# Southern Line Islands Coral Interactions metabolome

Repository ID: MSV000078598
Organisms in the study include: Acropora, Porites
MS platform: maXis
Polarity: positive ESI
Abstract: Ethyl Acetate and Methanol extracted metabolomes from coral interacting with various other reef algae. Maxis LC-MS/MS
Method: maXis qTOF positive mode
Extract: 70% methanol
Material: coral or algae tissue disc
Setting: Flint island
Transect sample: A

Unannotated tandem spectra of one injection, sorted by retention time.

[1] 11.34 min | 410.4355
410.437 ... 100%, 393.153 ... 11%, 391.177 ... 10%, 367.206 ... 13%, 363.178 ... 10%, 345.197 ... 11%, 343.217 ... 12%, 343.126 ... 13%, 313.059 ... 13%, 309.170 ... 14%, 301.190 ... 15%, 293.128 ... 11%, 289.148 ... 12%, 271.233 ... 11%, 265.177 ... 11%, 252.169 ... 14%, 238.110 ... 12%, 229.869 ... 14%, 211.098 ... 12%, 200.111 ... 9%, 198.145 ... 11%, 194.087 ... 13%, 187.187 ... 10%, 186.185 ... 43%, 172.173 ... 15%, 165.097 ... 17%, 161.050 ... 11%, 158.154 ... 65%, 158.081 ... 11%, 137.060 ... 11%, 126.130 ... 11%, 123.117 ... 19%, 107.968 ... 14%, 102.092 ... 11%, 97.101 ... 9%, 95.089 ... 12%

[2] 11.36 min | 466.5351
466.532 ... 100%, 464.348 ... 19%, 464.301 ... 21%, 463.298 ... 28%, 447.320 ... 13%, 438.403 ... 13%, 430.339 ... 13%, 429.263 ... 13%, 415.368 ... 26%, 403.309 ... 12%, 401.312 ... 12%, 401.193 ... 18%, 384.004 ... 15%, 367.282 ... 14%, 351.176 ... 16%, 349.232 ... 12%, 340.311 ... 13%, 329.168 ... 12%, 295.142 ... 13%, 265.147 ... 12%, 237.800 ... 14%, 234.021 ... 13%, 227.263 ... 16%, 191.068 ... 12%, 177.905 ... 14%, 173.075 ... 13%, 172.063 ... 16%, 159.121 ... 13%, 155.100 ... 15%, 155.070 ... 11%, 153.123 ... 14%, 135.001 ... 14%, 120.051 ... 11%, 107.968 ... 16%, 99.050 ... 13%, 89.044 ... 13%

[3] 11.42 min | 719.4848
719.487 ... 100%, 717.649 ... 18%, 717.573 ... 29%, 717.521 ... 24%, 717.380 ... 16%, 716.619 ... 15%, 716.553 ... 14%, 716.516 ... 18%, 655.475 ... 14%, 617.652 ... 15%, 608.393 ... 17%, 603.620 ... 14%, 508.575 ... 14%, 494.561 ... 12%, 430.908 ... 12%, 411.265 ... 12%, 375.340 ... 18%, 374.361 ... 14%, 367.248 ... 12%, 355.219 ... 13%, 337.197 ... 14%, 308.991 ... 14%, 283.131 ... 13%, 244.933 ... 12%, 243.942 ... 14%, 243.151 ... 17%, 242.932 ... 34%, 240.150 ... 13%, 226.953 ... 53%, 222.188 ... 13%, 216.921 ... 14%, 208.150 ... 19%, 195.106 ... 13%, 181.089 ... 13%, 164.108 ... 13%, 137.134 ... 13%

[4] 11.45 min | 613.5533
613.554 ... 100%, 611.536 ... 71%, 611.347 ... 14%, 610.548 ... 9%, 595.473 ... 10%, 576.395 ... 9%, 547.467 ... 9%, 544.546 ... 14%, 543.504 ... 11%, 506.558 ... 9%, 501.478 ... 10%, 501.464 ... 8%, 483.231 ... 9%, 456.451 ... 10%, 441.250 ... 10%, 416.038 ... 16%, 401.255 ... 9%, 373.376 ... 9%, 369.189 ... 9%, 356.066 ... 17%, 355.078 ... 17%, 301.111 ... 9%, 298.925 ... 8%, 282.318 ... 9%, 279.160 ... 9%, 265.183 ... 9%, 255.126 ... 9%, 251.165 ... 10%, 242.919 ... 9%, 222.086 ... 15%, 208.141 ... 10%, 175.136 ... 9%, 153.099 ... 10%, 151.152 ... 11%, 135.003 ... 9%, 105.072 ... 10%

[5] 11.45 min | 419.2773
419.278 ... 100%, 417.427 ... 13%, 417.369 ... 29%, 417.301 ... 42%, 417.255 ... 38%, 401.308 ... 13%, 384.301 ... 14%, 375.252 ... 16%, 374.223 ... 14%, 373.250 ... 13%, 362.288 ... 14%, 361.232 ... 18%, 360.298 ... 13%, 359.270 ... 28%, 349.191 ... 21%, 332.143 ... 14%, 331.299 ... 13%, 329.183 ... 14%, 321.134 ... 13%, 307.163 ... 14%, 292.134 ... 13%, 281.172 ... 14%, 281.132 ... 18%, 266.105 ... 13%, 223.094 ... 13%, 221.111 ... 25%, 217.082 ... 16%, 193.085 ... 22%, 167.066 ... 13%, 162.958 ... 13%, 155.074 ... 16%, 142.049 ... 15%, 125.102 ... 14%, 123.042 ... 16%, 116.042 ... 12%, 95.082 ... 12%

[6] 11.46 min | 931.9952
928.770 ... 8%, 704.525 ... 10%, 579.342 ... 8%, 520.581 ... 7%, 509.579 ... 12%, 508.578 ... 15%, 497.257 ... 8%, 494.560 ... 10%, 490.282 ... 7%, 481.185 ... 8%, 437.025 ... 8%, 436.393 ... 8%, 435.225 ... 10%, 412.506 ... 8%, 412.443 ... 9%, 411.442 ... 31%, 411.298 ... 9%, 410.437 ... 100%, 369.162 ... 11%, 364.929 ... 8%, 362.937 ... 8%, 347.182 ... 8%, 323.305 ... 8%, 311.087 ... 8%, 282.131 ... 8%, 274.148 ... 10%, 273.176 ... 13%, 268.174 ... 8%, 267.154 ... 11%, 254.107 ... 8%, 253.137 ... 8%, 252.134 ... 8%, 250.078 ... 8%, 226.955 ... 10%, 212.166 ... 8%, 129.096 ... 8%

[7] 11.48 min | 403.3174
403.313 ... 100%, 401.294 ... 59%, 401.236 ... 48%, 399.361 ... 41%, 389.295 ... 44%, 385.194 ... 51%, 363.201 ... 43%, 361.341 ... 41%, 357.252 ... 41%, 355.206 ... 95%, 346.174 ... 43%, 345.234 ... 42%, 345.186 ... 42%, 345.138 ... 49%, 343.193 ... 93%, 340.362 ... 42%, 335.194 ... 43%, 332.216 ... 47%, 287.168 ... 55%, 287.080 ... 49%, 266.972 ... 44%, 263.124 ... 76%, 262.068 ... 47%, 233.118 ... 50%, 215.122 ... 59%, 201.072 ... 50%, 200.032 ... 50%, 194.093 ... 40%, 193.082 ... 48%, 175.028 ... 45%, 165.063 ... 51%, 163.128 ... 45%, 135.005 ... 48%, 132.985 ... 40%, 123.082 ... 56%, 88.018 ... 45%

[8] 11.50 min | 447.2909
447.292 ... 100%, 445.779 ... 9%, 445.361 ... 43%, 445.279 ... 49%, 444.253 ... 9%, 407.271 ... 8%, 401.273 ... 9%, 399.232 ... 9%, 396.162 ... 9%, 389.220 ... 9%, 385.310 ... 8%, 383.680 ... 9%, 359.292 ... 8%, 349.250 ... 9%, 345.200 ... 11%, 337.160 ... 9%, 333.287 ... 11%, 317.147 ... 9%, 313.193 ... 9%, 312.239 ... 9%, 310.140 ... 9%, 293.172 ... 10%, 291.151 ... 8%, 281.165 ... 10%, 275.329 ... 9%, 275.144 ... 8%, 265.112 ... 9%, 233.051 ... 8%, 208.170 ... 8%, 188.979 ... 8%, 153.052 ... 8%, 141.937 ... 10%, 139.877 ... 8%, 123.047 ... 8%, 107.977 ... 10%, 97.065 ... 8%

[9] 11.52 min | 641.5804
641.585 ... 100%, 639.571 ... 16%, 639.533 ... 32%, 639.411 ... 27%, 638.582 ... 13%, 622.454 ... 13%, 605.387 ... 14%, 599.335 ... 14%, 581.524 ... 14%, 569.325 ... 14%, 552.573 ... 13%, 545.470 ... 13%, 529.441 ... 14%, 491.358 ... 18%, 470.284 ... 14%, 463.922 ... 17%, 430.934 ... 14%, 391.308 ... 15%, 375.244 ... 14%, 359.308 ... 13%, 319.263 ... 14%, 319.213 ... 15%, 311.290 ... 14%, 305.175 ... 15%, 305.099 ... 16%, 303.086 ... 16%, 286.955 ... 14%, 284.284 ... 16%, 282.321 ... 16%, 270.965 ... 17%, 267.128 ... 15%, 257.142 ... 18%, 235.134 ... 16%, 205.188 ... 13%, 165.122 ... 17%, 130.158 ... 13%

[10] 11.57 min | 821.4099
819.623 ... 11%, 818.605 ... 9%, 817.606 ... 8%, 703.632 ... 6%, 703.516 ... 7%, 687.495 ... 11%, 687.438 ... 17%, 686.657 ... 8%, 686.437 ... 41%, 685.556 ... 8%, 685.435 ... 100%, 658.578 ... 6%, 561.309 ... 6%, 494.584 ... 9%, 478.747 ... 10%, 474.385 ... 6%, 430.923 ... 7%, 415.057 ... 9%, 411.169 ... 6%, 379.264 ... 7%, 362.922 ... 6%, 325.090 ... 6%, 309.191 ... 6%, 307.084 ... 7%, 292.171 ... 7%, 291.274 ... 7%, 217.155 ... 6%, 193.093 ... 6%, 164.144 ... 6%, 162.138 ... 8%, 162.087 ... 7%, 160.116 ... 8%, 158.968 ... 14%, 158.095 ... 7%, 157.090 ... 6%, 157.081 ... 8%

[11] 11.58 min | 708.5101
706.978 ... 12%, 705.540 ... 20%, 689.669 ... 11%, 665.458 ... 14%, 664.454 ... 56%, 663.453 ... 70%, 662.773 ... 13%, 612.396 ... 11%, 609.405 ... 18%, 608.391 ... 42%, 607.392 ... 100%, 606.735 ... 12%, 598.688 ... 12%, 553.350 ... 21%, 552.322 ... 21%, 551.324 ... 38%, 533.328 ... 13%, 507.105 ... 11%, 497.275 ... 14%, 495.333 ... 11%, 495.286 ... 17%, 463.228 ... 11%, 462.445 ... 11%, 443.301 ... 13%, 441.359 ... 11%, 435.201 ... 11%, 366.902 ... 13%, 335.227 ... 12%, 333.211 ... 13%, 309.184 ... 12%, 275.125 ... 11%, 226.948 ... 13%, 211.101 ... 11%, 197.082 ... 11%, 179.144 ... 10%, 139.151 ... 13%

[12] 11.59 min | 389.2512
389.249 ... 100%, 387.259 ... 14%, 387.227 ... 8%, 372.354 ... 3%, 363.213 ... 6%, 359.196 ... 7%, 342.260 ... 8%, 341.185 ... 9%, 335.219 ... 6%, 331.147 ... 7%, 327.193 ... 5%, 327.153 ... 9%, 321.201 ... 5%, 320.171 ... 5%, 319.185 ... 5%, 318.208 ... 6%, 303.221 ... 6%, 303.156 ... 6%, 291.158 ... 7%, 289.178 ... 6%, 288.144 ... 4%, 283.146 ... 7%, 275.967 ... 5%, 272.191 ... 11%, 251.127 ... 6%, 239.060 ... 7%, 229.851 ... 6%, 218.089 ... 5%, 195.103 ... 6%, 193.082 ... 8%, 188.994 ... 6%, 172.107 ... 5%, 153.121 ... 7%, 152.993 ... 8%, 137.057 ... 8%

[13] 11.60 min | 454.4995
454.497 ... 100%, 436.492 ... 11%, 420.304 ... 11%, 389.339 ... 9%, 381.310 ... 9%, 380.424 ... 9%, 366.806 ... 11%, 354.103 ... 9%, 329.205 ... 8%, 313.127 ... 9%, 287.323 ... 10%, 286.275 ... 9%, 274.250 ... 9%, 268.128 ... 11%, 258.282 ... 11%, 255.291 ... 11%, 254.282 ... 40%, 249.144 ... 9%, 240.268 ... 9%, 240.123 ... 9%, 230.247 ... 27%, 226.954 ... 11%, 226.255 ... 17%, 226.073 ... 8%, 219.859 ... 10%, 214.955 ... 8%, 209.087 ... 11%, 198.224 ... 8%, 196.072 ... 11%, 184.069 ... 9%, 165.168 ... 10%, 157.194 ... 9%, 141.132 ... 11%, 123.120 ... 9%, 97.101 ... 11%, 94.987 ... 13%

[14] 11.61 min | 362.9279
361.314 ... 19%, 361.270 ... 95%, 361.230 ... 77%, 361.197 ... 71%, 360.369 ... 21%, 360.262 ... 31%, 351.691 ... 27%, 346.266 ... 20%, 346.216 ... 24%, 305.189 ... 21%, 303.152 ... 21%, 301.169 ... 32%, 301.141 ... 18%, 277.173 ... 17%, 277.145 ... 23%, 271.147 ... 24%, 262.152 ... 19%, 257.145 ... 20%, 235.137 ... 22%, 227.026 ... 17%, 226.951 ... 28%, 225.956 ... 18%, 221.118 ... 22%, 220.125 ... 20%, 219.110 ... 19%, 215.130 ... 17%, 195.100 ... 20%, 175.070 ... 20%, 168.900 ... 20%, 163.075 ... 25%, 159.963 ... 20%, 158.963 ... 100%, 124.047 ... 17%, 123.045 ... 22%, 90.976 ... 25%, 56.977 ... 21%

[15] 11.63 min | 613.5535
613.548 ... 100%, 611.538 ... 21%, 611.397 ... 4%, 611.389 ... 3%, 611.363 ... 7%, 610.599 ... 4%, 608.275 ... 3%, 559.415 ... 3%, 553.419 ... 3%, 544.257 ... 3%, 518.058 ... 3%, 487.443 ... 4%, 481.271 ... 3%, 475.393 ... 4%, 411.205 ... 3%, 345.056 ... 3%, 343.224 ... 5%, 342.112 ... 3%, 339.099 ... 3%, 337.164 ... 3%, 335.184 ... 3%, 333.167 ... 4%, 285.007 ... 3%, 275.124 ... 3%, 270.976 ... 9%, 253.140 ... 3%, 239.167 ... 3%, 237.109 ... 3%, 226.960 ... 3%, 205.088 ... 3%, 200.948 ... 3%, 179.075 ... 4%, 158.962 ... 6%, 135.003 ... 3%, 113.060 ... 4%, 99.048 ... 4%

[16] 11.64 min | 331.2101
331.207 ... 100%, 329.190 ... 25%, 295.049 ... 12%, 275.131 ... 12%, 273.186 ... 9%, 241.271 ... 16%, 240.275 ... 11%, 225.110 ... 8%, 221.038 ... 17%, 197.110 ... 9%, 192.104 ... 9%, 167.087 ... 16%, 162.996 ... 10%, 155.038 ... 9%, 151.862 ... 13%, 123.128 ... 12%, 111.082 ... 13%, 103.958 ... 15%, 100.111 ... 5%

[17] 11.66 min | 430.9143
429.322 ... 25%, 429.296 ... 26%, 429.266 ... 19%, 429.209 ... 16%, 415.265 ... 18%, 374.201 ... 15%, 373.287 ... 18%, 373.203 ... 15%, 369.272 ... 13%, 365.184 ... 14%, 356.289 ... 14%, 343.280 ... 16%, 331.259 ... 13%, 321.818 ... 21%, 290.683 ... 17%, 277.148 ... 17%, 275.200 ... 14%, 266.722 ... 14%, 265.151 ... 17%, 261.170 ... 18%, 251.124 ... 14%, 237.149 ... 14%, 237.057 ... 19%, 226.950 ... 83%, 209.127 ... 18%, 206.954 ... 15%, 193.082 ... 14%, 186.086 ... 17%, 172.112 ... 16%, 158.963 ... 100%, 153.089 ... 15%, 151.030 ... 13%, 135.121 ... 14%, 131.093 ... 16%, 109.067 ... 15%, 90.977 ... 13%

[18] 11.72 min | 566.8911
565.384 ... 8%, 565.340 ... 19%, 564.602 ... 17%, 564.388 ... 23%, 563.380 ... 18%, 532.536 ... 6%, 521.579 ... 11%, 520.589 ... 12%, 517.410 ... 6%, 510.571 ... 6%, 507.575 ... 6%, 493.327 ... 6%, 484.302 ... 6%, 478.516 ... 6%, 455.493 ... 6%, 448.356 ... 7%, 392.218 ... 6%, 371.231 ... 6%, 351.026 ... 6%, 347.103 ... 6%, 319.188 ... 6%, 295.156 ... 6%, 294.960 ... 6%, 294.933 ... 9%, 284.296 ... 14%, 282.355 ... 6%, 282.319 ... 21%, 279.146 ... 6%, 227.953 ... 18%, 226.950 ... 100%, 221.118 ... 6%, 195.095 ... 7%, 166.169 ... 6%, 158.964 ... 33%, 151.977 ... 6%, 116.051 ... 6%

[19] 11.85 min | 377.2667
375.289 ... 32%, 375.240 ... 100%, 359.255 ... 39%, 359.210 ... 21%, 347.207 ... 23%, 335.149 ... 25%, 331.256 ... 18%, 330.068 ... 19%, 321.201 ... 23%, 317.225 ... 24%, 311.153 ... 21%, 311.090 ... 20%, 308.299 ... 23%, 307.188 ... 21%, 293.176 ... 22%, 291.202 ... 20%, 289.147 ... 18%, 263.126 ... 21%, 262.980 ... 24%, 250.118 ... 23%, 245.166 ... 18%, 235.103 ... 18%, 231.128 ... 32%, 227.977 ... 23%, 209.081 ... 23%, 195.103 ... 23%, 183.116 ... 22%, 181.046 ... 21%, 179.112 ... 21%, 175.028 ... 24%, 172.115 ... 26%, 163.072 ... 33%, 145.101 ... 23%, 141.054 ... 22%, 123.077 ... 21%, 113.058 ... 20%

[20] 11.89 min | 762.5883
762.589 ... 100%, 759.590 ... 16%, 759.553 ... 18%, 758.508 ... 14%, 650.466 ... 13%, 633.111 ... 13%, 601.500 ... 13%, 549.401 ... 14%, 544.457 ... 15%, 529.473 ... 19%, 524.607 ... 18%, 523.638 ... 15%, 523.594 ... 37%, 522.602 ... 51%, 496.536 ... 12%, 495.084 ... 14%, 490.238 ... 13%, 464.263 ... 13%, 447.893 ... 12%, 446.908 ... 13%, 437.274 ... 13%, 420.884 ... 19%, 405.318 ... 13%, 362.927 ... 20%, 356.898 ... 12%, 352.903 ... 18%, 332.230 ... 12%, 281.803 ... 13%, 261.073 ... 12%, 226.953 ... 23%, 218.917 ... 13%, 205.191 ... 15%, 191.035 ... 16%, 157.126 ... 14%, 153.053 ... 13%, 123.042 ... 19%

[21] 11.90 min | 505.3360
505.334 ... 100%, 503.485 ... 9%, 503.406 ... 26%, 503.376 ... 11%, 503.323 ... 26%, 503.287 ... 32%, 503.092 ... 9%, 502.412 ... 15%, 486.406 ... 8%, 485.398 ... 10%, 477.520 ... 12%, 474.311 ... 9%, 444.340 ... 11%, 435.221 ... 9%, 430.277 ... 10%, 429.283 ... 8%, 417.375 ... 9%, 409.230 ... 8%, 408.172 ... 9%, 390.741 ... 9%, 376.988 ... 9%, 368.183 ... 9%, 351.187 ... 10%, 334.247 ... 8%, 309.198 ... 8%, 301.152 ... 9%, 284.300 ... 8%, 279.198 ... 8%, 240.270 ... 10%, 223.090 ... 12%, 223.049 ... 8%, 194.242 ... 8%, 153.167 ... 8%, 123.044 ... 26%, 106.949 ... 9%, 104.992 ... 8%

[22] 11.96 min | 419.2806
417.335 ... 59%, 417.307 ... 98%, 417.231 ... 100%, 417.147 ... 44%, 399.214 ... 39%, 373.201 ... 41%, 371.260 ... 40%, 359.261 ... 57%, 351.175 ... 36%, 349.194 ... 42%, 347.222 ... 39%, 331.295 ... 40%, 331.185 ... 36%, 319.209 ... 40%, 317.154 ... 47%, 307.181 ... 64%, 295.138 ... 36%, 293.135 ... 48%, 289.225 ... 42%, 277.148 ... 41%, 263.166 ... 39%, 263.136 ... 43%, 236.102 ... 47%, 231.858 ... 41%, 189.169 ... 44%, 167.141 ... 41%, 165.048 ... 36%, 153.059 ... 49%, 151.147 ... 40%, 135.081 ... 49%, 135.063 ... 50%, 127.039 ... 44%, 123.044 ... 43%, 111.040 ... 37%, 109.102 ... 37%, 103.013 ... 43%

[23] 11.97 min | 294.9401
293.169 ... 58%, 293.135 ... 18%, 280.175 ... 20%, 278.193 ... 16%, 275.160 ... 22%, 254.056 ... 19%, 253.108 ... 16%, 253.016 ... 13%, 247.124 ... 22%, 238.128 ... 20%, 237.112 ... 24%, 237.066 ... 20%, 235.126 ... 39%, 235.094 ... 14%, 233.096 ... 15%, 231.165 ... 22%, 226.952 ... 27%, 223.150 ... 19%, 221.153 ... 21%, 221.119 ... 25%, 183.097 ... 27%, 178.997 ... 28%, 176.112 ... 22%, 173.022 ... 19%, 172.107 ... 18%, 161.126 ... 22%, 160.972 ... 19%, 160.128 ... 20%, 159.111 ... 15%, 158.966 ... 100%, 155.067 ... 21%, 143.125 ... 18%, 140.044 ... 32%, 139.113 ... 28%, 110.845 ... 19%, 90.980 ... 27%

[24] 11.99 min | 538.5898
538.591 ... 100%, 536.576 ... 24%, 536.302 ... 17%, 535.596 ... 13%, 535.406 ... 13%, 535.339 ... 28%, 521.576 ... 17%, 520.581 ... 15%, 507.566 ... 13%, 495.270 ... 16%, 493.557 ... 18%, 477.367 ... 13%, 468.270 ... 12%, 450.542 ... 14%, 424.463 ... 19%, 409.217 ... 15%, 397.740 ... 14%, 393.259 ... 12%, 343.117 ... 14%, 331.225 ... 13%, 317.242 ... 14%, 302.182 ... 13%, 286.311 ... 28%, 284.288 ... 12%, 283.318 ... 20%, 282.315 ... 46%, 266.991 ... 14%, 254.285 ... 23%, 251.123 ... 13%, 235.147 ... 14%, 226.960 ... 12%, 191.101 ... 12%, 189.054 ... 14%, 181.081 ... 12%, 180.176 ... 15%, 121.111 ... 19%

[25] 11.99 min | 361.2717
359.256 ... 36%, 359.200 ... 40%, 345.260 ... 37%, 345.185 ... 25%, 344.328 ... 38%, 340.362 ... 30%, 321.190 ... 23%, 318.186 ... 30%, 317.203 ... 40%, 304.123 ... 30%, 303.200 ... 32%, 302.147 ... 29%, 295.155 ... 29%, 292.123 ... 30%, 289.137 ... 36%, 283.171 ... 38%, 273.104 ... 39%, 265.099 ... 24%, 261.189 ... 30%, 251.155 ... 33%, 249.106 ... 37%, 239.851 ... 26%, 236.130 ... 37%, 233.124 ... 37%, 225.113 ... 30%, 219.142 ... 30%, 203.007 ... 44%, 194.090 ... 43%, 188.980 ... 30%, 181.987 ... 36%, 175.110 ... 28%, 161.090 ... 23%, 158.965 ... 100%, 156.073 ... 30%, 139.073 ... 36%, 122.101 ... 28%

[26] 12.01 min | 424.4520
424.450 ... 100%, 422.432 ... 6%, 406.256 ... 9%, 367.203 ... 7%, 365.154 ... 7%, 359.219 ... 7%, 353.133 ... 7%, 351.135 ... 6%, 339.178 ... 7%, 292.144 ... 7%, 287.099 ... 9%, 275.171 ... 6%, 258.187 ... 8%, 258.034 ... 8%, 257.267 ... 14%, 256.074 ... 6%, 252.286 ... 7%, 245.229 ... 9%, 239.163 ... 8%, 237.119 ... 6%, 229.231 ... 8%, 228.233 ... 7%, 209.113 ... 8%, 200.202 ... 8%, 189.019 ... 7%, 174.061 ... 7%, 173.055 ... 10%, 172.170 ... 38%, 163.156 ... 8%, 158.976 ... 8%, 137.137 ... 8%, 125.131 ... 7%, 123.113 ... 9%, 123.038 ... 14%, 83.007 ... 6%, 82.117 ... 7%

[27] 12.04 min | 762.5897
762.589 ... 75%, 760.433 ... 14%, 759.689 ... 13%, 759.614 ... 25%, 759.552 ... 32%, 650.459 ... 17%, 558.272 ... 13%, 534.205 ... 13%, 523.604 ... 22%, 522.598 ... 100%, 522.294 ... 13%, 494.987 ... 13%, 481.267 ... 18%, 450.310 ... 13%, 443.389 ... 13%, 430.907 ... 14%, 420.879 ... 32%, 409.189 ... 13%, 379.935 ... 17%, 362.926 ... 22%, 277.188 ... 14%, 277.102 ... 14%, 275.177 ... 15%, 270.984 ... 13%, 251.171 ... 13%, 249.225 ... 14%, 242.931 ... 13%, 237.085 ... 14%, 226.952 ... 25%, 218.916 ... 15%, 217.047 ... 12%, 186.118 ... 12%, 179.104 ... 13%, 163.077 ... 13%, 158.962 ... 14%, 124.084 ... 12%

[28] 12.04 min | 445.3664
445.373 ... 100%, 443.287 ... 44%, 427.278 ... 54%, 417.253 ... 50%, 402.226 ... 57%, 399.229 ... 72%, 387.246 ... 40%, 385.272 ... 41%, 379.256 ... 49%, 375.221 ... 51%, 373.210 ... 49%, 361.264 ... 45%, 360.294 ... 40%, 359.292 ... 40%, 339.181 ... 43%, 335.186 ... 41%, 329.204 ... 52%, 322.057 ... 53%, 319.192 ... 43%, 305.135 ... 40%, 291.233 ... 49%, 279.160 ... 45%, 269.159 ... 56%, 249.106 ... 47%, 243.148 ... 46%, 235.132 ... 51%, 203.144 ... 45%, 179.062 ... 47%, 173.022 ... 46%, 161.123 ... 46%, 161.022 ... 40%, 158.965 ... 81%, 109.104 ... 46%, 107.967 ... 41%, 106.951 ... 45%, 66.950 ... 48%

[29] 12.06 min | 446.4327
443.238 ... 55%, 399.235 ... 100%, 389.342 ... 61%, 389.264 ... 88%, 386.271 ... 71%, 385.730 ... 72%, 383.212 ... 61%, 377.170 ... 56%, 362.284 ... 68%, 358.227 ... 55%, 352.677 ... 60%, 341.200 ... 60%, 338.994 ... 63%, 337.171 ... 71%, 331.204 ... 85%, 301.138 ... 56%, 291.124 ... 67%, 289.137 ... 65%, 247.125 ... 57%, 245.014 ... 57%, 235.130 ... 63%, 232.034 ... 60%, 226.963 ... 55%, 222.084 ... 71%, 215.136 ... 56%, 205.082 ... 65%, 203.178 ... 59%, 188.988 ... 56%, 179.104 ... 55%, 177.165 ... 56%, 175.036 ... 61%, 173.020 ... 60%, 159.971 ... 59%, 158.964 ... 88%, 143.037 ... 59%, 99.080 ... 53%

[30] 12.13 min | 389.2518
389.251 ... 100%, 387.290 ... 11%, 387.231 ... 29%, 386.262 ... 7%, 347.163 ... 8%, 341.185 ... 8%, 333.200 ... 7%, 331.183 ... 10%, 324.262 ... 7%, 317.197 ... 7%, 316.768 ... 9%, 303.226 ... 8%, 290.144 ... 8%, 289.145 ... 7%, 285.131 ... 12%, 279.214 ... 13%, 277.180 ... 7%, 277.145 ... 7%, 275.217 ... 7%, 272.286 ... 10%, 265.112 ... 9%, 252.125 ... 10%, 251.099 ... 9%, 244.211 ... 8%, 221.160 ... 8%, 198.089 ... 7%, 188.975 ... 7%, 149.024 ... 7%, 133.974 ... 8%, 121.978 ... 11%, 121.061 ... 9%, 119.083 ... 9%, 116.060 ... 10%, 111.004 ... 8%, 109.100 ... 9%, 99.044 ... 10%

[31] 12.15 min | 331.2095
331.209 ... 100%, 314.205 ... 13%, 304.193 ... 13%, 273.148 ... 15%, 271.151 ... 12%, 269.006 ... 12%, 268.275 ... 10%, 263.113 ... 14%, 259.183 ... 13%, 259.119 ... 5%, 232.132 ... 13%, 229.103 ... 15%, 215.122 ... 9%, 215.031 ... 17%, 207.874 ... 10%, 204.164 ... 10%, 186.129 ... 10%, 177.038 ... 13%, 159.121 ... 12%, 135.039 ... 19%, 134.978 ... 22%

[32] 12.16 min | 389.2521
389.251 ... 100%, 387.319 ... 5%, 387.231 ... 7%, 387.191 ... 6%, 386.297 ... 7%, 373.215 ... 6%, 366.227 ... 5%, 359.207 ... 6%, 349.165 ... 6%, 341.198 ... 10%, 334.182 ... 6%, 333.211 ... 11%, 333.175 ... 5%, 329.178 ... 6%, 321.198 ... 7%, 319.182 ... 7%, 313.169 ... 5%, 303.239 ... 6%, 303.190 ... 9%, 301.063 ... 5%, 297.019 ... 5%, 277.146 ... 7%, 255.117 ... 6%, 252.131 ... 8%, 224.100 ... 9%, 219.122 ... 8%, 215.113 ... 6%, 209.079 ... 7%, 195.070 ... 10%, 193.086 ... 6%, 179.987 ... 6%, 176.068 ... 7%, 149.021 ... 6%, 147.076 ... 7%, 135.001 ... 8%, 116.055 ... 8%

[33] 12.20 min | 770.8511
768.842 ... 9%, 768.705 ... 14%, 768.617 ... 11%, 768.566 ... 12%, 767.748 ... 8%, 767.660 ... 13%, 767.622 ... 8%, 767.511 ... 10%, 700.510 ... 7%, 643.369 ... 8%, 634.504 ... 8%, 601.466 ... 8%, 573.851 ... 8%, 529.116 ... 8%, 522.600 ... 18%, 458.443 ... 10%, 457.374 ... 7%, 448.133 ... 9%, 437.175 ... 8%, 430.913 ... 29%, 422.217 ... 10%, 381.061 ... 7%, 375.244 ... 8%, 362.928 ... 41%, 321.245 ... 9%, 296.209 ... 8%, 294.946 ... 14%, 282.067 ... 8%, 251.130 ... 9%, 249.191 ... 9%, 239.050 ... 7%, 226.952 ... 100%, 209.124 ... 9%, 186.121 ... 8%, 158.965 ... 8%, 135.005 ... 8%

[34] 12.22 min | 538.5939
538.592 ... 100%, 536.574 ... 60%, 535.602 ... 17%, 535.326 ... 13%, 496.265 ... 12%, 495.269 ... 16%, 492.547 ... 21%, 483.527 ... 11%, 469.421 ... 11%, 469.344 ... 11%, 425.460 ... 12%, 422.223 ... 11%, 404.280 ... 11%, 375.224 ... 11%, 359.126 ... 14%, 352.266 ... 12%, 339.243 ... 12%, 319.185 ... 12%, 307.195 ... 12%, 295.189 ... 11%, 286.303 ... 11%, 283.332 ... 22%, 282.317 ... 24%, 282.286 ... 11%, 276.178 ... 12%, 269.106 ... 12%, 268.242 ... 11%, 255.282 ... 12%, 254.288 ... 18%, 251.119 ... 11%, 220.068 ... 13%, 194.098 ... 13%, 135.007 ... 11%, 130.158 ... 11%, 123.084 ... 14%, 123.044 ... 11%

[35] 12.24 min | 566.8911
565.375 ... 9%, 565.331 ... 7%, 564.603 ... 5%, 564.378 ... 9%, 564.123 ... 7%, 563.896 ... 5%, 563.363 ... 8%, 534.321 ... 6%, 524.329 ... 4%, 469.016 ... 5%, 452.473 ... 7%, 451.311 ... 4%, 433.263 ... 5%, 371.157 ... 5%, 345.197 ... 5%, 339.225 ... 5%, 334.684 ... 5%, 311.305 ... 6%, 293.169 ... 6%, 287.134 ... 5%, 284.296 ... 13%, 282.355 ... 5%, 282.313 ... 19%, 282.154 ... 4%, 263.165 ... 6%, 259.019 ... 5%, 254.284 ... 7%, 228.959 ... 5%, 226.952 ... 100%, 221.154 ... 5%, 158.964 ... 24%, 155.038 ... 4%, 154.006 ... 4%, 151.189 ... 5%, 114.097 ... 5%, 95.116 ... 6%

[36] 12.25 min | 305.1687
305.168 ... 100%, 279.290 ... 11%, 263.132 ... 40%, 251.095 ... 38%, 242.255 ... 34%, 241.856 ... 39%, 231.849 ... 36%, 222.081 ... 12%, 219.856 ... 28%, 195.100 ... 30%, 195.064 ... 24%, 183.098 ... 11%, 183.076 ... 28%, 163.070 ... 22%, 160.109 ... 26%, 135.102 ... 30%, 135.005 ... 35%, 123.084 ... 39%

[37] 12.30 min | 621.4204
621.420 ... 100%, 619.494 ... 17%, 619.401 ... 45%, 619.351 ... 16%, 600.472 ... 11%, 560.452 ... 12%, 517.416 ... 12%, 487.343 ... 12%, 486.996 ... 12%, 475.695 ... 12%, 463.374 ... 12%, 391.289 ... 14%, 383.209 ... 12%, 377.225 ... 13%, 375.036 ... 11%, 373.196 ... 11%, 365.310 ... 11%, 355.254 ... 11%, 349.076 ... 12%, 341.219 ... 12%, 341.064 ... 12%, 291.169 ... 12%, 284.293 ... 11%, 277.185 ... 13%, 274.920 ... 12%, 264.931 ... 11%, 256.288 ... 12%, 235.128 ... 17%, 228.983 ... 11%, 226.952 ... 34%, 221.172 ... 11%, 209.090 ... 14%, 175.036 ... 11%, 153.131 ... 13%, 113.137 ... 13%, 112.049 ... 13%

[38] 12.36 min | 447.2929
447.293 ... 100%, 445.359 ... 15%, 445.327 ... 12%, 445.233 ... 9%, 403.281 ... 9%, 391.250 ... 5%, 389.208 ... 5%, 387.288 ... 8%, 381.220 ... 5%, 377.186 ... 5%, 361.252 ... 6%, 345.282 ... 6%, 345.189 ... 9%, 335.186 ... 5%, 322.136 ... 5%, 317.179 ... 5%, 313.197 ... 6%, 275.161 ... 5%, 259.131 ... 5%, 258.897 ... 6%, 257.078 ... 6%, 252.981 ... 6%, 251.168 ... 5%, 245.154 ... 5%, 233.081 ... 5%, 207.140 ... 6%, 205.088 ... 6%, 197.101 ... 7%, 187.034 ... 5%, 177.014 ... 6%, 158.966 ... 5%, 135.081 ... 5%, 123.040 ... 5%, 122.099 ... 5%, 120.938 ... 6%, 107.980 ... 5%

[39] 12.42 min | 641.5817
641.585 ... 85%, 639.586 ... 24%, 639.549 ... 50%, 639.483 ... 33%, 639.397 ... 100%, 638.551 ... 26%, 638.424 ... 20%, 637.541 ... 17%, 612.410 ... 17%, 605.387 ... 18%, 569.444 ... 17%, 530.307 ... 18%, 444.311 ... 17%, 437.728 ... 21%, 417.192 ... 17%, 404.332 ... 16%, 397.252 ... 17%, 387.224 ... 17%, 357.124 ... 19%, 349.165 ... 18%, 311.294 ... 17%, 305.175 ... 22%, 302.182 ... 18%, 300.973 ... 17%, 295.196 ... 17%, 261.154 ... 18%, 243.946 ... 22%, 233.112 ... 20%, 226.948 ... 19%, 207.103 ... 18%, 205.205 ... 22%, 158.961 ... 25%, 122.108 ... 21%

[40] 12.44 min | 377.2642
377.264 ... 45%, 375.251 ... 100%, 375.215 ... 24%, 361.201 ... 21%, 359.260 ... 27%, 359.209 ... 31%, 347.322 ... 26%, 347.141 ... 24%, 345.167 ... 23%, 334.247 ... 21%, 331.177 ... 32%, 320.231 ... 19%, 319.195 ... 47%, 317.204 ... 27%, 317.168 ... 26%, 305.134 ... 29%, 295.118 ... 26%, 291.160 ... 20%, 289.249 ... 23%, 281.286 ... 23%, 280.122 ... 19%, 275.167 ... 26%, 263.163 ... 19%, 261.152 ... 31%, 251.130 ... 24%, 249.112 ... 26%, 231.056 ... 23%, 221.115 ... 36%, 219.060 ... 21%, 212.117 ... 23%, 207.094 ... 27%, 181.049 ... 25%, 175.031 ... 20%, 163.108 ... 24%, 121.101 ... 21%, 107.966 ... 27%
